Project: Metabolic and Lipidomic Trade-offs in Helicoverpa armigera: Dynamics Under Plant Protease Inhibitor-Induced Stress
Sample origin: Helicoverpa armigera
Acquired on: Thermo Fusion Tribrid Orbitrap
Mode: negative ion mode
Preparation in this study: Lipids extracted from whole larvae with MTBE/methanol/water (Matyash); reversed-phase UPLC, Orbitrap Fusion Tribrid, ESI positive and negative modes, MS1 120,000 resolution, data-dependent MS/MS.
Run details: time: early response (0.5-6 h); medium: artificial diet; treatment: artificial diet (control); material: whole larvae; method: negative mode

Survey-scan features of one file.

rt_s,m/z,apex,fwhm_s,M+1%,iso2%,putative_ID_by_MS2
138,476.2803,6.8e7,14,25,4,C23H44NO7P [M-H]-
138,995.6129,4.5e6,12,54,17,
138,597.3058,2.2e6,25,30,6,LPI 18:1; C27H51O12P [M-H]-
138,953.5662,1.9e6,12,52,15,
138,1063.6008,1.8e5,32,53,17,
138,565.3045,1.7e5,11,-,-,
138,279.2333,1.5e5,14,20,-,
138,588.3069,1.4e5,14,28,-,
138,477.2588,1.2e5,11,-,-,
138,479.2954,9.4e4,18,-,-,
142,1041.6194,9.2e4,14,55,21,
144,522.2846,2.3e6,28,27,5,C24H45NO9P-
144,369.2767,1.8e5,16,26,-,C20H37N2O4-
147,884.5801,1.3e6,16,51,15,
147,926.6272,4.0e5,14,56,16,
149,407.2927,1.5e7,18,25,3,C23H39N2O4-
149,297.2438,6.7e5,30,20,-,C18H33O3-
149,815.5933,5.8e5,11,48,14,
149,893.5845,5.0e5,11,58,16,
149,443.2691,1.6e5,16,25,29,
149,470.2897,1.0e5,14,22,-,
149,519.3199,9.6e4,16,25,-,
151,407.3087,9.2e4,16,14,-,
153,407.3056,9.6e4,14,29,-,
154,552.3319,1.2e5,14,27,-,
156,485.2824,4.7e6,34,33,5,
158,544.2665,6.6e5,39,27,4,
160,509.2886,4.0e5,16,27,4,
160,475.2814,1.4e5,25,-,-,
167,612.2532,2.2e5,23,27,7,
167,680.2408,1.1e5,19,26,-,
169,339.1998,4.9e5,23,21,5,
169,700.3060,1.5e5,23,31,-,
170,561.3286,2.7e5,14,30,6,
172,366.2647,1.2e5,16,21,-,
174,372.2753,1.6e5,16,24,-,
179,540.3310,1.0e7,16,28,5,
179,1035.6629,1.1e5,11,47,15,
179,530.3018,9.3e4,16,23,26,
181,452.2781,8.0e5,16,22,3,LPE 16:0; C21H44NO7P [M-H]-
181,608.3180,6.0e5,16,30,5,C26H52NNaO11P-
181,676.3054,2.5e5,18,33,-,
181,744.2930,1.3e5,18,33,9,
181,540.3122,9.6e4,12,22,-,
186,435.2514,4.1e5,16,25,3,
190,383.2913,4.2e6,12,23,3,C21H39N2O4-
190,451.2787,3.0e5,12,-,-,
190,519.2661,1.3e5,9,-,-,
193,702.3213,2.7e5,48,-,-,
197,634.3339,8.9e5,39,32,-,C28H54NNaO11P-
197,1155.6822,1.4e5,16,58,25,
197,1061.6796,9.3e4,14,51,22,
198,566.3475,2.7e7,18,29,6,C26H52NO7P [M+HCOO]-
198,1087.6948,6.0e5,12,60,19,
198,556.3182,1.6e5,18,26,27,C26H52ClNO7P-
200,566.3243,2.1e5,16,19,-,
200,478.3141,1.1e5,13,-,-,
201,999.6425,7.7e5,14,57,16,
201,506.3253,1.9e5,14,26,4,
201,566.3206,1.3e5,19,39,-,
202,478.2945,2.5e7,18,25,4,
202,957.5956,3.1e5,14,50,18,
202,1067.6298,1.5e5,21,62,19,
206,546.2814,7.0e5,37,27,5,
206,979.5777,1.0e5,26,47,17,
209,470.3489,9.6e4,19,34,-,
209,299.2590,9.5e4,34,-,-,
214,409.3070,5.0e6,17,25,3,C23H41N2O4-
214,888.6087,9.9e4,16,50,15,
216,477.2962,2.0e5,21,-,-,
221,592.3618,2.6e5,16,30,7,
223,703.3248,9.2e4,44,21,-,
225,614.2686,2.3e5,40,32,7,
225,682.2560,1.2e5,37,32,9,
225,770.3085,1.0e5,37,45,-,
228,395.2435,1.1e5,16,24,-,
232,554.3459,3.6e5,16,29,5,
232,269.2120,3.4e5,23,16,-,C16H29O3-
234,447.0914,2.1e5,14,13,9,
236,495.2416,1.1e5,18,27,4,
243,563.3432,2.3e5,16,28,6,
248,529.2801,1.6e5,19,36,8,
248,519.2513,1.2e5,18,34,29,
260,485.2820,8.2e5,28,33,5,
262,399.2746,8.7e5,15,23,3,
262,389.2460,8.1e5,15,24,33,
285,653.4055,4.2e5,14,40,-,
287,621.3274,2.7e5,14,40,9,
290,568.3617,1.3e6,16,30,6,
290,271.2277,8.6e5,25,17,1,C16H31O3-
290,636.3492,1.4e5,16,30,5,
294,692.4017,4.9e5,18,-,-,
294,769.4142,2.3e5,18,43,11,C41H60F3O10-
298,655.4214,1.3e6,18,44,11,C39H59O8-
298,815.4041,3.0e5,16,53,17,
298,783.3338,1.1e5,18,40,13,
299,701.4269,3.4e6,18,43,11,C40H61O10-
299,691.3983,1.1e6,18,-,-,
299,681.2962,3.6e5,12,39,8,
299,693.3938,3.3e5,18,48,-,
